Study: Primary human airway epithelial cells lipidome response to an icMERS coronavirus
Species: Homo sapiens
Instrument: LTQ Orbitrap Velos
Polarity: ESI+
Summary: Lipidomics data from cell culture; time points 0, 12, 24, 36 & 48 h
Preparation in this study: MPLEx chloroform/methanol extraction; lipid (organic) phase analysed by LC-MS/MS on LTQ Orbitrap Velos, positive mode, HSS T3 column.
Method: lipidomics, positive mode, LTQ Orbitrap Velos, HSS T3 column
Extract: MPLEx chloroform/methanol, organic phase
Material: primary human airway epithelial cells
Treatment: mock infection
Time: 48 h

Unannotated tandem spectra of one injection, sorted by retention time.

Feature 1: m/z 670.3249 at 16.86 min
653.4068, 100
652.2512, 46
635.5012, 32
607.3893, 21
610.0486, 19
585.1954, 14
617.6283, 13
612.5024, 10
654.3091, 10
549.1884, 8
572.2897, 8
608.2457, 8
370.2094, 7
557.5552, 7

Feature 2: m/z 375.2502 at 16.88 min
291.1862, 100
274.1658, 69
259.1150, 33
318.1837, 19
317.2245, 16
357.2383, 12
292.1844, 7
331.2437, 6
217.1450, 4
275.1183, 4
301.2169, 4
330.4041, 3

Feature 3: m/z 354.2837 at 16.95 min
103.0685, 100
175.0945, 66
337.2517, 52
336.3791, 27
319.3559, 4
318.3716, 3

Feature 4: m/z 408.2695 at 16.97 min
373.2794, 100
297.2622, 44
391.2512, 31
279.2677, 28
390.3767, 27
328.3311, 21
378.3970, 14
306.2385, 14
305.2653, 10
249.1782, 10
304.2306, 8
310.3638, 6
171.1934, 6
372.1301, 5

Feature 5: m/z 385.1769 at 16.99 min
367.3013, 100
325.2354, 36
329.2981, 29
368.3272, 19
339.4170, 18
263.2631, 13
303.1234, 13
311.3000, 13
175.1884, 13
322.3082, 12
284.9732, 12
338.6819, 11
327.3084, 10
286.8306, 10

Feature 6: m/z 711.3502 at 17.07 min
693.5656, 100
653.4296, 90
667.4674, 83
626.3336, 43
651.5344, 41
675.4048, 30
612.8843, 25
613.6542, 24
694.7443, 24
371.2819, 24
549.5897, 22
581.6437, 21
448.3731, 18
650.7518, 17

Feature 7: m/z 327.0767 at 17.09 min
205.1165, 100
309.1604, 36
161.0676, 17
250.9626, 10
267.2510, 4
310.1080, 4
271.2299, 3
285.2147, 3

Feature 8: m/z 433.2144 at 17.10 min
193.1006, 100
105.0332, 24
98.9840, 22
115.0539, 12
208.9519, 3

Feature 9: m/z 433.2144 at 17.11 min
415.2453, 100
104.9743, 34
309.2504, 30
313.2123, 9
416.2779, 9
193.1114, 9
321.0172, 8
373.1367, 5
397.4015, 4
322.9297, 3

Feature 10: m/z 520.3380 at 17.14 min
184.0663, 100
502.4144, 97
503.4320, 20
405.4006, 6
461.1459, 3

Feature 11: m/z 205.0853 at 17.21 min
148.9841, 100
187.0294, 60
177.1900, 55
163.1256, 34
135.1333, 33
164.0099, 24
145.0780, 14
147.1835, 10
121.0544, 9
123.1293, 9
188.1990, 8
161.0820, 8
95.0994, 7
57.0745, 4

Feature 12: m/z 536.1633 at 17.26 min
299.0608, 100
281.0503, 57
149.0445, 48
415.0353, 40
344.9753, 21
167.0549, 19
359.0274, 15
221.0838, 10
223.0630, 10
341.0166, 8
239.0942, 6
225.0421, 4

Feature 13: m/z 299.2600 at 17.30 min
281.2229, 100
282.2816, 84
199.1738, 25
253.1985, 25
239.0536, 16
246.1506, 13
135.1164, 13
221.1786, 12
243.2154, 11
215.2688, 9
217.1444, 8
283.2729, 7
217.8579, 7
200.2208, 6

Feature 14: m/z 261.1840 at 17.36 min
243.3055, 100
205.1311, 85
177.0763, 51
149.1307, 42
135.1323, 37
201.1956, 24
217.1339, 19
191.1738, 16
203.2269, 12
219.1335, 11
215.1675, 11
251.7716, 11
189.2046, 10
161.1695, 10

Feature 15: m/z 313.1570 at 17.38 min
295.1207, 100
217.0473, 72
235.0762, 21
91.0056, 19
284.3086, 15
149.0147, 10
285.3268, 9
253.2021, 6
257.1990, 5
271.2240, 4

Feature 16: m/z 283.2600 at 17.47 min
265.2314, 100
247.2394, 48
227.1248, 15
223.1667, 10
123.0786, 8
165.2130, 8
177.1929, 7
151.1467, 6
137.1498, 6
251.2404, 5
208.9539, 5
141.1497, 5
99.0683, 5
239.2412, 5

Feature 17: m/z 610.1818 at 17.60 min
355.0688, 100
285.0087, 30
221.0836, 26
299.0606, 21
239.0942, 17
149.0444, 16
281.0500, 12
415.0354, 9
400.9834, 9
418.9936, 8
167.0549, 5
344.9757, 4
225.0425, 3

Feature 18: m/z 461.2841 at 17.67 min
405.1846, 100
149.0598, 100
443.2427, 88
424.0923, 85
105.0330, 81
171.8097, 79
106.9423, 75
167.0075, 71
250.0618, 66
373.9970, 59

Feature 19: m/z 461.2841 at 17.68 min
443.2615, 100
405.2332, 31
401.1534, 27
444.2724, 19
348.2922, 14
425.3777, 11
385.3100, 11
403.2700, 10
255.1472, 8
341.2622, 7
415.3279, 7
225.1339, 6
417.0305, 6
346.0368, 6

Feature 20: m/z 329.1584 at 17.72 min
183.1534, 100
311.1725, 86
253.0360, 63
268.1957, 34
269.1861, 32
187.1421, 29
209.1107, 26
251.0782, 23
273.0437, 22
129.0998, 18
217.1383, 14
255.1387, 13
109.0888, 11
213.0526, 10

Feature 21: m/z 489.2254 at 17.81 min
383.1919, 100
293.1194, 84
369.1929, 74
229.0703, 34
105.0591, 34
265.0959, 26
119.0430, 21
471.2220, 21
377.3539, 18
209.1180, 17
233.0737, 17
247.0731, 16
263.1827, 9
429.2260, 8

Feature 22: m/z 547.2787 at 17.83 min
531.4477, 100
530.3507, 78
184.0382, 32
461.4511, 20
462.4716, 13
490.3306, 12
436.3844, 10
435.3941, 10
489.3427, 9
488.4394, 6
349.3476, 6
463.2194, 5
513.3120, 4
518.4536, 4

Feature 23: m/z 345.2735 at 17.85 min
156.0663, 100
328.2055, 45
310.2284, 11
327.1527, 8
155.0037, 4

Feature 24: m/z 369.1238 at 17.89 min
327.1458, 100
351.2891, 18
313.3468, 7
105.1175, 6
328.2446, 4
309.3536, 4
281.1745, 4
323.3678, 3
333.4147, 3

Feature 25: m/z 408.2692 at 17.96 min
373.2752, 100
391.3008, 49
297.2858, 47
328.2085, 33
390.3972, 29
279.2696, 27
249.1687, 20
389.3958, 13
168.9923, 8
372.4503, 5
281.3040, 4
350.3317, 4
310.2994, 3
186.2152, 3

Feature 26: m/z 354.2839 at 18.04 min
103.0772, 100
175.0660, 61
337.2921, 51
336.3753, 24
319.3071, 4

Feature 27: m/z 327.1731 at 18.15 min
207.1306, 100
309.2393, 30
251.1213, 22
169.1684, 15
225.1781, 11
205.1361, 11
249.2200, 9
267.2333, 8
183.1255, 7
285.2963, 5
310.1881, 5
295.2723, 5
271.0448, 5
299.3486, 4

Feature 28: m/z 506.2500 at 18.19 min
488.3361, 100
394.3758, 67
419.3723, 61
365.2717, 56
489.2408, 49
446.1222, 40
499.4193, 19
386.2787, 15
123.0360, 13
417.1742, 12
464.4238, 12
443.3388, 12
377.2336, 12
367.4299, 11

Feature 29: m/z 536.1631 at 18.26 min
299.0609, 100
281.0503, 59
149.0445, 51
415.0352, 45
344.9753, 23
167.0549, 18
359.0272, 17
221.0838, 10
223.0631, 10
341.0170, 7
239.0944, 7
225.0422, 4
476.8697, 3

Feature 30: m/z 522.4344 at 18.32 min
505.4294, 100
289.1738, 20
145.0229, 12
504.4301, 11
361.1853, 8
433.3158, 7
217.0359, 5

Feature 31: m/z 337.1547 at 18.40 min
319.2622, 100
320.1868, 14
301.2443, 13
279.1950, 7
281.2188, 7
293.2143, 6
291.3571, 5
295.1893, 5
123.1125, 5
221.1419, 4
195.1899, 4
309.2872, 4
179.1810, 4
265.2629, 4

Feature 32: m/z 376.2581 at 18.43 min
358.3326, 100
359.3737, 56
302.3622, 34
293.2974, 26
292.2856, 24
341.1980, 18
340.4214, 18
291.1748, 16
316.0647, 13
299.2174, 11
255.2780, 10
367.8851, 7
320.3886, 7
335.0417, 7

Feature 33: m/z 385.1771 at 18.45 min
367.2275, 100
325.2554, 27
368.1358, 20
283.2194, 13
338.4082, 11
103.1389, 8
271.2796, 8
327.2940, 8
176.2290, 8
349.2917, 7
329.2893, 7
339.3889, 7
343.1601, 7
326.2932, 7

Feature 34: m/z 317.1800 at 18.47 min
118.0402, 100
117.0392, 91
119.0361, 37
299.1790, 33
194.0417, 18
195.0516, 15
196.1022, 8
193.0742, 7
197.1040, 5
275.2217, 5
261.1839, 4
271.2318, 4
121.0477, 4
300.1912, 3

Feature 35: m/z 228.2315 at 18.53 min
210.2197, 100
211.2604, 72
193.2287, 59
170.1189, 31
175.1158, 29
128.1700, 28
168.1194, 25
186.1014, 19
182.1830, 16
171.1859, 13
184.2066, 10
196.1920, 9
109.0798, 8
185.1709, 7

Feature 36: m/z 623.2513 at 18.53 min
567.1890, 100
623.2507, 43
393.0850, 27
525.1791, 16
449.1472, 15
175.1114, 14
255.0766, 12
369.1810, 12
313.1190, 8
581.2391, 7
511.1268, 6
435.0979, 5
184.0733, 4

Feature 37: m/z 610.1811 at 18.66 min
355.0687, 100
285.0086, 30
221.0837, 24
299.0607, 21
149.0443, 15
239.0941, 15
281.0503, 12
415.0352, 9
400.9829, 9
418.9935, 9
167.0547, 6
344.9752, 5

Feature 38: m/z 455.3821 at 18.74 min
437.4201, 100
438.3654, 57
395.2007, 41
371.2171, 24
397.1164, 19
381.2688, 16
409.4691, 14
323.3935, 12
325.1856, 10
185.0304, 10
419.3383, 10
267.2060, 9
411.3110, 9
445.7263, 8

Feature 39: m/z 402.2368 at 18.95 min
318.2655, 100
385.2314, 77
384.3203, 56
342.3210, 27
343.2933, 13
357.2204, 12
356.3067, 12
385.8466, 11
339.1304, 11
367.3229, 11
383.4474, 11
283.2757, 10
269.2977, 9
366.3628, 9

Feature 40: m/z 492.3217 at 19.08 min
475.3702, 100
484.1187, 18
474.4525, 10
392.9430, 5
473.8371, 4
432.3799, 3

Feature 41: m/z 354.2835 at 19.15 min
103.0602, 100
175.0946, 68
337.2620, 40
336.2822, 24

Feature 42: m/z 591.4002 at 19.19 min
533.3638, 100
574.4767, 75
573.5221, 22
531.4258, 12
555.3915, 9
489.2662, 7
535.3679, 5
451.3027, 5
506.5832, 4
472.5107, 4
491.3161, 4
575.2347, 4
547.3021, 4
507.3755, 3

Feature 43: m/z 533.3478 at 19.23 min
515.4720, 100
473.3344, 38
516.4212, 24
475.3775, 23
477.2783, 22
525.5098, 14
390.3949, 14
415.8602, 12
392.3913, 11
403.4564, 11
195.0717, 10
349.2224, 10
491.8617, 9
524.8624, 8

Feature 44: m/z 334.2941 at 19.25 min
131.0106, 100
112.9951, 40
316.2514, 27
317.3138, 23
83.0787, 16
212.2547, 9
211.1944, 8
99.1265, 7
274.1565, 7
111.1339, 6
95.1206, 6
257.1780, 6
149.1452, 5
306.3541, 5

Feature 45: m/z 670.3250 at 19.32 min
653.4000, 100
652.5599, 33
622.4115, 19
614.4034, 15
609.9827, 12
613.3878, 10
611.2685, 9
612.4509, 9
596.4946, 9
654.5269, 8
635.4539, 8
585.3423, 8
607.3239, 6
625.9435, 6

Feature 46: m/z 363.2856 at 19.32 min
251.0461, 100
307.1083, 95
363.2852, 29

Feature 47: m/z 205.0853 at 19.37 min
135.1142, 100
187.1619, 78
163.1395, 63
177.1288, 36
147.0812, 31
159.1812, 25
161.0410, 23
163.8039, 21
104.0822, 17
121.1475, 16
160.1912, 12
177.8821, 12
149.8307, 11
105.1243, 9

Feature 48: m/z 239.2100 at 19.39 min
221.1486, 100
182.1310, 34
222.1144, 30
124.1509, 14
138.0762, 12
196.1248, 12
139.1042, 10
164.0923, 9
167.2122, 8
166.1468, 7
178.1232, 5
133.0605, 4
125.1066, 4
140.1712, 4

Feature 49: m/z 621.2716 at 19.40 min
621.2714, 100
565.2093, 95
509.1472, 15
433.1165, 11
377.0533, 6

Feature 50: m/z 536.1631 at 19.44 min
299.0609, 100
281.0504, 61
149.0445, 57
344.9755, 37
167.0550, 24
415.0351, 19
359.0276, 14
221.0838, 11
225.0424, 9
223.0630, 9
239.0944, 8
341.0166, 6
417.8563, 3

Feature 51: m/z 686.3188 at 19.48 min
669.4001, 100
431.1147, 87
429.0915, 34
430.1513, 32
668.7662, 24
651.3896, 17
623.2492, 12
621.5037, 10
613.3958, 10
565.7493, 9
627.4141, 8
343.1220, 8
588.5441, 8
626.2605, 8

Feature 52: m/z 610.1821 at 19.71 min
355.0690, 100
285.0087, 36
221.0837, 28
299.0608, 25
149.0444, 19
239.0942, 18
281.0500, 14
415.0350, 10
418.9943, 10
400.9834, 10
167.0550, 8
344.9760, 7
553.2543, 5
184.0729, 4

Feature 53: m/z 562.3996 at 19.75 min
545.3663, 100
544.3929, 74
527.4280, 35
502.0758, 34
504.3599, 30
477.2519, 18
503.1712, 18
505.2093, 18
518.4428, 16
499.0421, 16
543.6905, 13
446.4024, 12
532.4095, 11
546.4516, 11

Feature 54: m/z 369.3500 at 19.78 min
351.3049, 100
327.3074, 59
309.3400, 54
352.1999, 22
313.2560, 20
323.2920, 13
291.3028, 12
295.2613, 11
333.4131, 9
311.2801, 8
328.2036, 7
353.0859, 7
285.2778, 7
125.0770, 6

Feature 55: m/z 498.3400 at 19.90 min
184.0729, 100
104.1068, 52
442.2189, 38
185.0766, 37
186.0773, 33
105.1101, 15
441.2144, 12
480.3343, 10
167.9787, 9
455.2109, 5
185.9898, 5
437.2045, 4

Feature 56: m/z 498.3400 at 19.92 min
480.3677, 100
479.4154, 79
184.0414, 36
185.0329, 12
441.2420, 11
104.0518, 10
185.9718, 6
478.3930, 5
442.2544, 5
481.3258, 3
105.0474, 3

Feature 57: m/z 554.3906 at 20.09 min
496.4235, 100
537.5173, 82
536.4271, 13
284.0817, 5
495.2732, 4
497.2539, 4
498.3681, 3
524.3409, 3

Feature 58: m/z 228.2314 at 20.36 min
210.1497, 100
211.1588, 58
128.0279, 39
170.2191, 38
168.1178, 30
186.2115, 27
193.2482, 19
182.2225, 15
184.2133, 8
112.1439, 7
150.1984, 6
126.1074, 6
151.0718, 5
167.0584, 5

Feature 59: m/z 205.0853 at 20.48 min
149.1496, 100
187.1128, 42
163.0205, 25
146.8791, 12
158.9537, 12
177.1816, 8
104.1347, 8
164.0573, 7
145.1258, 6
134.0733, 6
188.2075, 5
161.0883, 4
118.0457, 4
137.1778, 3

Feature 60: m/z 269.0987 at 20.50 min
251.2426, 100
233.2199, 39
211.2100, 19
209.1633, 18
237.2704, 17
210.2522, 9
123.1559, 9
227.2487, 7
252.2377, 7
127.1417, 6
137.1407, 6
205.1840, 6
208.2370, 6
151.1750, 6
